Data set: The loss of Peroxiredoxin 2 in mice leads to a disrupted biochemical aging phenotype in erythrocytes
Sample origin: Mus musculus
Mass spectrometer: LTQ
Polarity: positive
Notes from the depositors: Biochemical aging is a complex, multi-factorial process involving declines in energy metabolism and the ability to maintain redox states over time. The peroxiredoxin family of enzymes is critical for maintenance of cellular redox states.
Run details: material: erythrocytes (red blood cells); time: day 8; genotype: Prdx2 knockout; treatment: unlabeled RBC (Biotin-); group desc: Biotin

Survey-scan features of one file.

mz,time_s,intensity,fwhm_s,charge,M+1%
311.5,382,2.2e4,2,-,-
468.9,382,1.6e4,17,-,-
343.0,382,1.4e4,2,-,-
359.0,382,1.3e4,6,-,-
124.1,382,8.6e4,29,-,-
136.2,382,6.8e4,20,-,-
170.1,382,5.4e4,18,-,-
134.2,382,3.8e4,13,-,-
409.4,382,3.1e4,3,-,-
244.1,382,3.1e4,5,-,-
220.0,383,3.3e4,16,-,-
316.0,383,1.8e4,9,-,-
345.9,383,1.3e4,4,-,-
285.1,383,2.4e4,17,-,-
225.0,384,2.9e4,12,-,-
311.9,384,2.2e4,5,-,-
299.0,384,3.4e4,10,-,-
259.2,384,3.3e4,6,-,-
482.8,384,2.2e4,19,-,-
408.9,384,1.6e4,2,-,-
326.2,384,1.2e4,4,-,-
329.0,384,1.5e4,5,-,-
407.2,384,1.3e4,5,-,-
162.1,385,3.8e4,26,-,-
133.1,385,2.8e4,39,-,-
281.1,385,2.0e4,12,-,-
363.3,385,1.3e4,3,-,-
386.2,385,1.2e4,4,-,-
369.3,385,2.1e4,24,-,-
606.9,385,1.3e4,15,-,-
353.1,385,1.1e4,5,-,-
188.0,386,3.3e4,15,-,-
323.2,386,2.3e4,13,-,-
184.1,386,8.5e4,21,-,-
183.0,386,5.6e4,32,-,-
209.2,386,5.1e4,19,-,-
245.1,386,3.7e4,15,-,-
144.1,386,3.2e4,3,-,-
190.1,386,3.2e4,6,-,-
222.0,386,2.9e4,32,-,-
